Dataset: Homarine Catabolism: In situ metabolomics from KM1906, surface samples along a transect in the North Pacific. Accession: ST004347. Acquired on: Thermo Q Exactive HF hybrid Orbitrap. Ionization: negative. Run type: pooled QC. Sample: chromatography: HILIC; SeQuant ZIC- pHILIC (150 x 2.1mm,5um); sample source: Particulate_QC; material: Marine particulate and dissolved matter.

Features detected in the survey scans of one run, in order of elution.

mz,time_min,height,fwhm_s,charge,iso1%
137.023,12.93,5.8e4,11,-,-
123.019,12.93,5.8e4,4,-,-
140.046,12.93,5.6e4,5,-,-
264.943,12.93,5.1e4,9,-,-
100.039,12.93,4.6e4,16,-,-
68.013,12.95,3.8e5,8,-,-
82.029,12.95,3.5e5,7,-,-
65.013,12.95,2.8e5,5,-,-
81.045,12.95,2.7e5,8,-,-
150.066,12.95,2.5e5,5,-,-
82.040,12.95,2.3e5,5,-,-
95.024,12.95,1.6e5,5,-,-
166.061,12.95,7.3e4,5,-,-
138.913,12.95,5.3e4,13,-,-
259.141,12.96,1.5e5,13,-,-
115.003,12.96,1.1e5,34,-,-
346.056,12.96,1.0e5,30,-,-
135.035,12.96,5.6e4,10,-,-
103.039,12.98,5.8e4,15,-,-
82.005,12.99,1.9e5,13,-,-
181.014,12.99,1.0e5,15,-,-
100.984,13.01,2.0e5,115,-,-
141.000,13.01,1.8e5,23,-,-
243.018,13.01,1.4e5,25,-,-
120.021,13.01,1.2e5,12,-,-
133.040,13.01,8.4e4,23,-,-
201.078,13.01,8.0e4,7,-,-
114.935,13.01,4.7e4,13,-,-
80.011,13.04,8.4e4,23,-,-
89.013,13.04,4.6e4,5,-,-
172.062,13.05,1.5e5,13,-,-
119.060,13.05,7.0e4,8,-,-
89.023,13.07,1.1e5,23,-,-
346.872,13.07,5.0e4,6,-,-
212.015,13.08,8.9e4,11,-,-
164.939,13.08,6.3e4,19,-,-
190.073,13.10,1.0e5,32,-,-
94.029,13.10,6.7e4,20,-,-
322.045,13.10,5.1e4,5,-,-
206.952,13.11,3.5e5,102,-,-
